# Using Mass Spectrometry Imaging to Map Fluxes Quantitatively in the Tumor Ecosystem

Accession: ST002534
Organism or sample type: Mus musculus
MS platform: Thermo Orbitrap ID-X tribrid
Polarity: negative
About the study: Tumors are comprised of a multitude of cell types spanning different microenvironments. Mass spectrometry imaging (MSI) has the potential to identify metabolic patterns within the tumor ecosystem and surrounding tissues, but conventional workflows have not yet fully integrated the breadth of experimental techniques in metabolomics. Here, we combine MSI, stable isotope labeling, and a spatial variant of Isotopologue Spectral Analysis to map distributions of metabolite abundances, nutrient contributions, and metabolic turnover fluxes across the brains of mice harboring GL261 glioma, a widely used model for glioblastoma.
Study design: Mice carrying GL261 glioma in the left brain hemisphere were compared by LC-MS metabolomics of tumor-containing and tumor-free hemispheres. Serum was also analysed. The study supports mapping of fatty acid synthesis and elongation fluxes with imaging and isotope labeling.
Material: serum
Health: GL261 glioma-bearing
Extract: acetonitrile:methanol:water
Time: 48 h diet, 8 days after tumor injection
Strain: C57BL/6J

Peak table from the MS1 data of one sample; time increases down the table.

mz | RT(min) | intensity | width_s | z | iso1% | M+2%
398.792 | 14.19 | 4.9e3 | 11 | - | - | -
114.980 | 14.19 | 4.6e3 | 14 | - | - | -
260.905 | 14.19 | 4.4e3 | 11 | - | - | -
200.903 | 14.19 | 4.2e3 | 9 | - | - | -
320.843 | 14.19 | 4.1e3 | 14 | - | - | -
420.800 | 14.19 | 3.7e3 | 11 | - | - | -
334.851 | 14.19 | 3.5e3 | 16 | - | - | -
278.852 | 14.19 | 3.4e3 | 11 | - | - | -
212.918 | 14.19 | 3.4e3 | 14 | - | - | -
294.873 | 14.19 | 3.1e3 | 27 | - | - | -
93.003 | 14.19 | 3.0e3 | 59 | - | - | -
374.805 | 14.19 | 2.7e3 | 11 | - | - | -
93.002 | 14.23 | 1.3e5 | 18 | - | - | -
236.861 | 14.23 | 4.8e4 | 9 | - | - | -
116.072 | 14.23 | 1.6e4 | 115 | - | - | -
250.868 | 14.23 | 1.4e4 | 16 | - | - | -
272.892 | 14.23 | 1.2e4 | 18 | - | - | -
118.958 | 14.23 | 1.1e4 | 16 | - | - | -
358.800 | 14.23 | 9.9e3 | 11 | - | - | -
372.807 | 14.23 | 7.8e3 | 16 | - | - | -
292.827 | 14.23 | 7.0e3 | 9 | - | - | -
238.859 | 14.23 | 6.4e3 | 11 | - | - | -
312.869 | 14.23 | 5.7e3 | 16 | - | - | -
154.915 | 14.23 | 5.0e3 | 14 | - | - | -
428.773 | 14.23 | 4.8e3 | 11 | - | - | -
100.964 | 14.23 | 4.5e3 | 11 | - | - | -
160.954 | 14.23 | 3.3e3 | 14 | - | - | -
115.041 | 14.23 | 3.2e3 | 27 | - | - | -
296.897 | 14.23 | 3.2e3 | 41 | - | - | -
494.745 | 14.23 | 3.2e3 | 11 | - | - | -
360.798 | 14.23 | 2.9e3 | 9 | - | - | -
374.774 | 14.23 | 2.9e3 | 9 | - | - | -
510.720 | 14.23 | 2.8e3 | 9 | - | - | -
210.882 | 14.23 | 2.8e3 | 9 | - | - | -
508.753 | 14.23 | 2.7e3 | 16 | - | - | -
306.835 | 14.27 | 8.2e3 | 14 | - | - | -
214.912 | 14.27 | 5.1e3 | 18 | - | - | -
388.781 | 14.27 | 4.5e3 | 9 | - | - | -
350.825 | 14.27 | 3.7e3 | 11 | - | - | -
157.088 | 14.27 | 2.7e3 | 70 | - | - | -
95.981 | 14.27 | 2.7e3 | 38 | - | - | -
174.952 | 14.30 | 1.4e4 | 16 | - | - | -
464.789 | 14.30 | 8.4e3 | 14 | - | - | -
250.871 | 14.30 | 5.9e3 | 18 | - | - | -
502.745 | 14.30 | 3.4e3 | 11 | - | - | -
74.991 | 14.30 | 3.1e3 | 25 | - | - | -
87.009 | 14.30 | 3.0e3 | 23 | - | - | -
448.815 | 14.34 | 1.5e4 | 14 | - | - | -
426.833 | 14.34 | 1.1e4 | 14 | - | - | -
486.771 | 14.34 | 6.5e3 | 16 | - | - | -
80.965 | 14.34 | 6.0e3 | 25 | - | - | -
470.796 | 14.34 | 4.7e3 | 20 | - | - | -
602.798 | 14.34 | 4.3e3 | 14 | - | - | -
662.735 | 14.34 | 3.8e3 | 11 | - | - | -
128.036 | 14.34 | 3.6e3 | 77 | - | - | -
700.691 | 14.34 | 3.1e3 | 14 | - | - | -
91.031 | 14.38 | 2.1e4 | 43 | - | - | -
388.877 | 14.38 | 1.7e4 | 16 | - | - | -
624.780 | 14.38 | 6.5e3 | 16 | - | - | -
412.835 | 14.38 | 5.5e3 | 20 | - | - | -
668.744 | 14.38 | 4.7e3 | 9 | - | - | -
646.762 | 14.38 | 4.0e3 | 14 | - | - | -
112.988 | 14.38 | 4.0e3 | 23 | - | - | -
684.718 | 14.38 | 3.7e3 | 11 | - | - | -
410.859 | 14.42 | 2.1e4 | 14 | - | - | -
432.841 | 14.42 | 1.2e4 | 14 | - | - | -
564.841 | 14.42 | 9.5e3 | 18 | - | - | -
586.824 | 14.42 | 9.2e3 | 25 | - | - | -
608.805 | 14.42 | 6.0e3 | 20 | - | - | -
434.817 | 14.42 | 4.5e3 | 25 | - | - | -
630.787 | 14.42 | 4.4e3 | 14 | - | - | -
610.781 | 14.42 | 3.9e3 | 16 | - | - | -
454.824 | 14.42 | 3.7e3 | 20 | - | - | -
124.041 | 14.42 | 3.6e3 | 66 | - | - | -
342.320 | 14.42 | 3.2e3 | 23 | - | - | -
326.868 | 14.42 | 3.2e3 | 9 | - | - | -
93.019 | 14.42 | 3.0e3 | 50 | - | - | -
94.993 | 14.49 | 9.4e4 | 36 | - | - | -
86.975 | 14.49 | 1.5e4 | 111 | - | - | -
116.072 | 14.49 | 7.4e3 | 29 | - | - | -
135.046 | 14.49 | 3.5e3 | 43 | - | - | -
157.951 | 14.49 | 2.8e3 | 25 | - | - | -
317.860 | 14.53 | 5.7e3 | 38 | - | - | -
549.854 | 14.53 | 4.6e3 | 18 | - | - | -
284.269 | 14.57 | 1.2e4 | 14 | - | - | -
279.235 | 14.57 | 8.1e3 | 48 | - | - | -
94.993 | 14.64 | 9.1e4 | 14 | - | - | -
80.965 | 14.64 | 7.0e3 | 20 | - | - | -
327.842 | 14.64 | 4.1e3 | 36 | - | - | -
171.140 | 14.64 | 3.2e3 | 49 | - | - | -
561.832 | 14.64 | 3.0e3 | 63 | - | - | -
118.993 | 14.68 | 8.7e3 | 20 | - | - | -
571.835 | 14.68 | 5.4e3 | 36 | - | - | -
637.835 | 14.68 | 3.4e3 | 14 | - | - | -
406.864 | 14.68 | 2.8e3 | 70 | - | - | -
372.890 | 14.68 | 2.7e3 | 25 | - | - | -
138.935 | 14.72 | 4.4e3 | 50 | - | - | -
116.929 | 14.72 | 4.1e3 | 45 | - | - | -
317.863 | 14.72 | 3.1e3 | 54 | - | - | -
307.893 | 14.72 | 3.0e3 | 27 | - | - | -
